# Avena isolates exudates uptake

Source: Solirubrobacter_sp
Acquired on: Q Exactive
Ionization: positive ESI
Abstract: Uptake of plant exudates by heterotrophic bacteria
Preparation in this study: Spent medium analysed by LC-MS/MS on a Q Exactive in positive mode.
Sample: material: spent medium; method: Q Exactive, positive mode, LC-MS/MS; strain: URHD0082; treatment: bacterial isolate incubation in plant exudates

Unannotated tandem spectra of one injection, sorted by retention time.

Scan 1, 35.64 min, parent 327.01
mz:98.9849 int:100 / mz:174.9929 int:55 / mz:212.8298 int:4 / mz:250.9999 int:18

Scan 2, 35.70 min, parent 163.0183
mz:81.9392 int:4 / mz:105.0343 int:34 / mz:130.8435 int:5 / mz:139.0191 int:11 / mz:163.0188 int:100

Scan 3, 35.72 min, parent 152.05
mz:58.0662 int:17 / mz:59.0740 int:24 / mz:69.9766 int:1 / mz:72.1011 int:1 / mz:73.1049 int:1 / mz:107.0866 int:1 / mz:152.0479 int:100

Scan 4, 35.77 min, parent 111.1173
mz:55.0553 int:24 / mz:69.0709 int:100 / mz:83.0501 int:5 / mz:83.0612 int:5

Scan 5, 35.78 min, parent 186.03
mz:81.9942 int:2 / mz:83.0866 int:4 / mz:88.0226 int:30 / mz:91.0894 int:2 / mz:121.0090 int:2 / mz:139.0189 int:4 / mz:141.0661 int:2 / mz:163.0187 int:86 / mz:181.0293 int:100

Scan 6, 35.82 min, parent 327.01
mz:98.9850 int:100 / mz:174.9926 int:47 / mz:226.0253 int:3 / mz:251.0011 int:18

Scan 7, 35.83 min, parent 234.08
mz:57.0545 int:4 / mz:111.9698 int:5 / mz:112.0739 int:20 / mz:123.1125 int:5 / mz:128.9542 int:36 / mz:144.9936 int:82 / mz:205.1238 int:9 / mz:234.0769 int:100

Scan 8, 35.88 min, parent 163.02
mz:50.0361 int:4 / mz:55.0673 int:5 / mz:61.9918 int:5 / mz:72.9239 int:5 / mz:105.0343 int:33 / mz:136.9502 int:7 / mz:139.0191 int:8 / mz:163.0188 int:100

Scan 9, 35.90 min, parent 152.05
mz:58.0662 int:11 / mz:59.0740 int:23 / mz:67.0728 int:1 / mz:118.0726 int:1 / mz:152.0478 int:100

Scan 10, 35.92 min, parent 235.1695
mz:128.9545 int:17 / mz:144.9937 int:8 / mz:179.1071 int:13 / mz:235.1702 int:100

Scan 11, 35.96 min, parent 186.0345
mz:57.9589 int:2 / mz:69.8905 int:3 / mz:88.0225 int:41 / mz:102.0882 int:2 / mz:130.9388 int:3 / mz:154.1152 int:2 / mz:163.0188 int:100 / mz:181.0293 int:94

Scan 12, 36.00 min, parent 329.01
mz:98.9851 int:100 / mz:113.1057 int:4 / mz:174.9930 int:39 / mz:176.9902 int:20 / mz:202.8895 int:3 / mz:252.9972 int:8 / mz:315.7044 int:4

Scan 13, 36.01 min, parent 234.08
mz:70.8791 int:4 / mz:88.0225 int:6 / mz:112.0739 int:21 / mz:128.9542 int:25 / mz:144.9936 int:72 / mz:234.0772 int:100

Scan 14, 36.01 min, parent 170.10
mz:72.0454 int:21 / mz:83.0865 int:4 / mz:89.0718 int:44 / mz:93.0580 int:3 / mz:170.0970 int:100

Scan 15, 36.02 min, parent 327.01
mz:98.9850 int:100 / mz:174.9926 int:57 / mz:212.8218 int:5 / mz:216.9678 int:6 / mz:251.0009 int:25

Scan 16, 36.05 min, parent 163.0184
mz:96.9488 int:5 / mz:105.0343 int:28 / mz:127.0333 int:5 / mz:139.0189 int:18 / mz:163.0187 int:100

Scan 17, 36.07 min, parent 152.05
mz:58.0007 int:1 / mz:58.0663 int:15 / mz:59.0742 int:19 / mz:96.0017 int:1 / mz:107.0867 int:2 / mz:152.0479 int:100

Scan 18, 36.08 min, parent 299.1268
mz:53.0064 int:4 / mz:114.1564 int:5 / mz:130.9393 int:42 / mz:139.0539 int:5 / mz:153.0143 int:7 / mz:178.1989 int:5 / mz:187.0018 int:100 / mz:243.0643 int:10

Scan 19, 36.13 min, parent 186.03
mz:57.0712 int:3 / mz:83.0865 int:4 / mz:88.0225 int:50 / mz:90.0953 int:2 / mz:122.8421 int:2 / mz:139.0197 int:3 / mz:163.0189 int:100 / mz:176.0070 int:3 / mz:176.9666 int:3 / mz:181.0294 int:90

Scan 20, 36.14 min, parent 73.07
mz:53.0035 int:100 / mz:68.3592 int:31

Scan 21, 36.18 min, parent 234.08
mz:74.0242 int:6 / mz:112.0742 int:14 / mz:128.9543 int:45 / mz:144.9932 int:90 / mz:234.0773 int:100

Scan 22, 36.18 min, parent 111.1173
mz:55.0553 int:28 / mz:69.0710 int:100 / mz:93.0706 int:7

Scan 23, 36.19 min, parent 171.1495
mz:72.0455 int:27 / mz:83.0864 int:7 / mz:89.0719 int:54 / mz:137.1458 int:1 / mz:171.1499 int:100

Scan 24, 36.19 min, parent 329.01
mz:60.9647 int:3 / mz:86.8648 int:3 / mz:98.9851 int:100 / mz:174.9932 int:27 / mz:176.9905 int:13 / mz:250.9997 int:4

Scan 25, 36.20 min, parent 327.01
mz:55.9324 int:4 / mz:98.9851 int:100 / mz:148.1684 int:5 / mz:158.1689 int:5 / mz:174.9930 int:64 / mz:251.0015 int:27

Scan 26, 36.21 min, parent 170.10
mz:58.0489 int:2 / mz:72.0455 int:27 / mz:83.0866 int:4 / mz:89.0719 int:53 / mz:126.0486 int:3 / mz:159.1502 int:3 / mz:170.0972 int:100

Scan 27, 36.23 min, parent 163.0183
mz:78.1108 int:6 / mz:81.0712 int:6 / mz:105.0342 int:39 / mz:139.0191 int:14 / mz:163.0188 int:100

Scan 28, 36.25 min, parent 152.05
mz:57.9644 int:1 / mz:58.0663 int:16 / mz:59.0741 int:18 / mz:107.0860 int:3 / mz:116.1420 int:1 / mz:152.0478 int:100

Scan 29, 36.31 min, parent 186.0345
mz:83.0863 int:5 / mz:87.0013 int:3 / mz:88.0225 int:46 / mz:90.8729 int:3 / mz:91.1032 int:2 / mz:98.9858 int:3 / mz:130.9383 int:3 / mz:139.0197 int:3 / mz:163.0187 int:100 / mz:181.0294 int:88

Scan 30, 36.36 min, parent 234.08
mz:88.0225 int:12 / mz:112.0743 int:9 / mz:128.9539 int:28 / mz:144.9935 int:80 / mz:161.1048 int:8 / mz:179.1070 int:10 / mz:205.1225 int:7 / mz:234.0766 int:100

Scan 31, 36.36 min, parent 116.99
mz:56.9659 int:18 / mz:58.0663 int:44 / mz:59.0502 int:7 / mz:59.0741 int:64 / mz:70.0662 int:45 / mz:71.9529 int:11 / mz:72.0455 int:14 / mz:88.0766 int:100 / mz:98.9763 int:97 / mz:116.9866 int:89

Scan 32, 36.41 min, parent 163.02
mz:105.0342 int:25 / mz:163.0189 int:100

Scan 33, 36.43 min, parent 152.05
mz:55.3120 int:1 / mz:58.0663 int:16 / mz:59.0741 int:20 / mz:61.1568 int:1 / mz:65.2473 int:1 / mz:109.2400 int:1 / mz:152.0479 int:100

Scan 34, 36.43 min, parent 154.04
mz:58.0663 int:97 / mz:59.0741 int:100 / mz:124.1317 int:22

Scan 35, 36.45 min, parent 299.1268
mz:92.9145 int:6 / mz:114.9621 int:5 / mz:130.9393 int:54 / mz:187.0018 int:100 / mz:243.0649 int:11 / mz:245.9639 int:5

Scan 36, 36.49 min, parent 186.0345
mz:83.0867 int:12 / mz:88.0225 int:47 / mz:93.9452 int:3 / mz:131.0639 int:3 / mz:152.9099 int:3 / mz:163.0189 int:100 / mz:181.0294 int:93

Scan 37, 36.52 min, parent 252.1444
mz:98.9850 int:40 / mz:104.1078 int:42 / mz:132.1023 int:7 / mz:252.1448 int:100

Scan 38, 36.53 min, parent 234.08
mz:77.0462 int:6 / mz:112.0738 int:13 / mz:128.9541 int:13 / mz:137.0549 int:6 / mz:144.9934 int:96 / mz:205.1219 int:8 / mz:212.8166 int:11 / mz:234.0769 int:100

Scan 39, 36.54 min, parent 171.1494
mz:72.0455 int:25 / mz:83.0866 int:6 / mz:89.0719 int:52 / mz:153.9559 int:1 / mz:171.1499 int:100

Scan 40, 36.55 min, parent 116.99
mz:56.9659 int:17 / mz:58.0662 int:45 / mz:59.0502 int:16 / mz:59.0740 int:69 / mz:70.0663 int:69 / mz:70.9079 int:7 / mz:71.9530 int:14 / mz:88.0766 int:73 / mz:98.9762 int:98 / mz:116.9867 int:100

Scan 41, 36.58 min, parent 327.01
mz:79.8929 int:3 / mz:98.9849 int:100 / mz:174.9927 int:53 / mz:251.0020 int:27 / mz:277.7815 int:4 / mz:291.7933 int:4

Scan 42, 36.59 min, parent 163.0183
mz:62.0126 int:4 / mz:69.0235 int:4 / mz:72.0758 int:4 / mz:105.0343 int:29 / mz:131.1387 int:5 / mz:139.0175 int:5 / mz:144.8641 int:6 / mz:163.0188 int:100

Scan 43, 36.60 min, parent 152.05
mz:50.0214 int:1 / mz:53.9963 int:1 / mz:58.0662 int:16 / mz:59.0741 int:19 / mz:73.0724 int:1 / mz:107.0860 int:2 / mz:114.0593 int:1 / mz:129.8553 int:1 / mz:139.9830 int:1 / mz:152.0478 int:100

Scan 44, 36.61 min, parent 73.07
mz:53.0033 int:100 / mz:56.0506 int:20 / mz:63.0831 int:19

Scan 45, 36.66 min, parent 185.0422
mz:79.0891 int:3 / mz:83.0866 int:7 / mz:87.9791 int:4 / mz:88.0224 int:64 / mz:137.0136 int:3 / mz:139.8736 int:5 / mz:161.1960 int:5 / mz:163.0188 int:100 / mz:181.0295 int:93

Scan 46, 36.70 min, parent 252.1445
mz:73.9202 int:3 / mz:86.9419 int:3 / mz:98.9851 int:52 / mz:104.1078 int:36 / mz:132.1020 int:4 / mz:135.9573 int:3 / mz:252.1451 int:100

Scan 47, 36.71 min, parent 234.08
mz:88.0226 int:7 / mz:112.0738 int:16 / mz:113.8446 int:7 / mz:120.9245 int:7 / mz:128.9542 int:16 / mz:144.9935 int:65 / mz:149.0605 int:8 / mz:234.0772 int:100

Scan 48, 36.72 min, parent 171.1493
mz:72.0454 int:25 / mz:83.0864 int:8 / mz:89.0718 int:56 / mz:171.1498 int:100

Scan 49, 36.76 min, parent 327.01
mz:66.0356 int:3 / mz:98.9849 int:100 / mz:102.9628 int:4 / mz:174.9927 int:41 / mz:250.9999 int:9

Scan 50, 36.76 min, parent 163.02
mz:61.9613 int:4 / mz:76.9297 int:5 / mz:78.1135 int:4 / mz:105.0342 int:36 / mz:121.0082 int:6 / mz:123.0114 int:4 / mz:139.0186 int:7 / mz:163.0188 int:100

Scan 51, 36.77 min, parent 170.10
mz:72.0454 int:22 / mz:89.0718 int:49 / mz:107.0860 int:2 / mz:123.0836 int:3 / mz:170.0970 int:100

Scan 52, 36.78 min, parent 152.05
mz:58.0662 int:13 / mz:59.0741 int:20 / mz:99.1128 int:1 / mz:152.0478 int:100

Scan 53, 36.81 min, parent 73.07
mz:52.2536 int:20 / mz:53.0033 int:100 / mz:53.2552 int:18 / mz:55.2402 int:19 / mz:65.3130 int:18 / mz:65.4773 int:19

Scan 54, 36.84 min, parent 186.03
mz:83.0868 int:4 / mz:88.0224 int:53 / mz:121.0088 int:4 / mz:130.9388 int:6 / mz:163.0188 int:100 / mz:181.0291 int:94

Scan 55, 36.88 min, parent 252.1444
mz:98.9850 int:37 / mz:104.1078 int:43 / mz:132.1023 int:3 / mz:193.7883 int:3 / mz:252.1445 int:100

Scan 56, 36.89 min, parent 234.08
mz:128.9541 int:34 / mz:144.9930 int:85 / mz:205.1238 int:12 / mz:212.9558 int:9 / mz:234.0770 int:100

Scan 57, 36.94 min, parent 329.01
mz:98.9850 int:100 / mz:108.8758 int:3 / mz:113.0768 int:4 / mz:147.9246 int:4 / mz:160.1743 int:5 / mz:174.9929 int:32 / mz:176.9895 int:18 / mz:191.9846 int:4 / mz:251.0005 int:5 / mz:252.9970 int:8

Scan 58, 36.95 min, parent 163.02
mz:60.0147 int:4 / mz:68.0794 int:4 / mz:105.0344 int:32 / mz:122.1054 int:5 / mz:139.0189 int:9 / mz:163.0188 int:100

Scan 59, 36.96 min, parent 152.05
mz:58.0663 int:18 / mz:59.0741 int:20 / mz:107.0864 int:2 / mz:107.9992 int:2 / mz:134.0612 int:2 / mz:152.0478 int:100

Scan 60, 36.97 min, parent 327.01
mz:98.9848 int:100 / mz:174.9922 int:33 / mz:251.0010 int:20

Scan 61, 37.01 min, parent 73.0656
mz:53.0033 int:36 / mz:55.0554 int:8 / mz:56.7710 int:5 / mz:59.1684 int:5 / mz:73.0658 int:100

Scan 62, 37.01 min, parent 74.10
mz:53.0034 int:3 / mz:53.0158 int:2 / mz:57.0345 int:2 / mz:74.0974 int:100

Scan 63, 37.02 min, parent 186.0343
mz:57.0708 int:4 / mz:83.0867 int:6 / mz:88.0224 int:81 / mz:121.0090 int:5 / mz:163.0188 int:99 / mz:181.0290 int:100
